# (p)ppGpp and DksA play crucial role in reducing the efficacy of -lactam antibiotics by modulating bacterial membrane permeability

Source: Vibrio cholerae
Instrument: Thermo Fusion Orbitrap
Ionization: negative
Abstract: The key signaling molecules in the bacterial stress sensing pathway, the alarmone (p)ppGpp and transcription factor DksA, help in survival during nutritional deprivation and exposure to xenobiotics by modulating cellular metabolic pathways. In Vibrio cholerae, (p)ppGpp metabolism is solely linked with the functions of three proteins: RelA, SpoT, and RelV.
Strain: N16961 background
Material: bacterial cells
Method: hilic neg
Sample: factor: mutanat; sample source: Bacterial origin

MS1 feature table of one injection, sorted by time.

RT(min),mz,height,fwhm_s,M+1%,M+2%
18.11,110.8988,3.7e4,40,-,-
18.11,220.1469,2.6e4,196,-,-
18.11,382.8865,5.0e3,100,-,-
18.11,494.9581,4.8e3,77,-,-
18.20,114.0559,4.6e3,91,-,-
18.23,72.9929,1.3e4,254,-,-
18.25,116.9723,4.7e4,7,-,-
18.25,272.9135,4.6e3,51,-,-
18.28,129.0555,4.1e4,21,-,-
18.28,115.0399,4.0e4,24,-,-
18.28,169.0869,6.2e3,265,-,-
18.34,98.9667,4.9e4,7,-,-
18.34,157.0507,4.8e3,84,-,-
18.37,134.8945,2.7e4,81,-,-
18.37,176.9359,5.1e3,91,-,-
18.40,116.9723,4.5e4,7,-,-
18.43,131.0712,1.3e4,111,-,-
18.46,145.0869,1.2e4,282,-,-
18.46,156.0050,5.0e3,60,-,-
18.52,318.8645,4.7e3,21,-,-
18.55,558.8923,4.6e3,60,-,-
18.58,115.0399,3.9e4,11,-,-
18.58,148.0614,7.2e3,353,-,-
18.58,151.0511,4.8e3,123,-,-
18.58,94.0296,4.7e3,99,-,-
18.61,134.0471,3.5e4,65,-,-
18.61,394.8784,9.5e3,93,-,-
18.64,112.0514,5.0e3,19,-,-
18.67,173.1182,6.4e3,69,-,-
18.67,530.8499,4.8e3,75,-,-
18.67,129.0191,4.7e3,76,-,-
18.70,157.0869,3.9e4,109,-,-
18.72,330.8982,6.0e3,72,-,-
18.75,115.0399,4.1e4,12,-,-
18.78,444.8233,5.2e3,60,-,-
18.81,215.0099,6.9e3,122,-,-
18.81,167.9870,4.8e3,95,-,-
18.84,446.7636,5.6e3,90,-,-
18.84,662.7673,5.1e3,69,-,-
18.90,87.0198,6.7e3,202,-,-
18.93,98.9667,5.5e4,27,-,-
18.93,143.0712,3.7e4,18,-,-
18.93,310.9345,2.5e4,594,-,-
18.93,336.9713,5.2e3,76,-,-
18.96,75.0086,5.0e4,93,-,-
18.96,105.0192,3.2e4,55,-,-
18.96,124.0402,1.4e4,404,-,-
18.99,130.0508,6.3e3,156,-,-
19.02,115.0399,4.5e4,14,10,-
19.02,129.0556,4.4e4,48,-,-
19.02,110.8991,3.8e4,9,-,-
19.02,134.0471,3.4e4,28,-,-
19.02,240.9164,9.1e3,71,-,-
19.02,112.9991,6.8e3,35,-,-
19.02,127.0399,6.6e3,71,-,-
19.02,270.2158,6.2e3,16,-,-
19.02,242.9136,4.7e3,60,-,-
19.08,157.0869,3.6e4,83,-,-
19.08,145.0504,6.5e3,122,-,-
19.08,103.0035,5.5e3,188,-,-
19.11,110.0246,8.2e3,106,-,-
19.11,378.8647,5.1e3,37,-,-
19.13,116.9723,4.6e4,25,-,-
19.13,368.8358,2.8e4,750,-,-
19.13,384.8672,1.7e4,642,-,-
19.13,180.8399,5.8e3,30,-,-
19.13,312.9269,4.6e3,18,-,-
19.16,115.0399,4.0e4,32,-,-
19.16,143.0712,3.8e4,21,-,-
19.16,482.8442,8.9e3,65,-,-
19.19,264.9610,1.5e4,453,-,-
19.19,213.1497,7.0e3,51,-,-
19.19,184.9943,5.5e3,95,-,-
19.19,378.9045,4.6e3,67,-,-
19.22,134.8945,2.9e4,12,-,-
19.22,179.0381,2.4e4,416,-,-
19.22,87.0086,1.9e4,170,-,-
19.22,91.0035,1.2e4,621,-,-
19.22,111.0086,5.4e3,109,-,-
19.22,506.8055,5.4e3,88,-,-
19.22,426.7940,5.2e3,189,-,-
19.22,364.8177,4.7e3,16,-,-
19.25,169.8771,2.1e4,113,-,-
19.25,526.7692,5.4e3,11,-,-
19.28,225.1861,4.9e3,114,-,-
19.31,159.1025,9.5e3,204,-,-
19.31,127.0763,6.7e3,28,-,-
19.31,270.2077,5.6e3,14,-,-
19.34,171.1026,4.2e4,501,-,-
19.34,83.0249,3.6e4,21,-,-
19.34,98.0246,3.1e4,71,-,-
19.34,167.8775,2.2e4,125,-,-
19.34,84.0089,1.3e4,30,-,-
19.34,100.0038,1.0e4,34,-,-
19.34,362.8201,8.8e3,77,-,-
19.34,111.0449,5.3e3,35,-,-
19.34,436.7528,5.1e3,11,-,-
19.34,542.9185,4.6e3,30,-,-
19.37,116.9723,4.7e4,12,-,-
19.37,134.0471,3.5e4,16,-,-
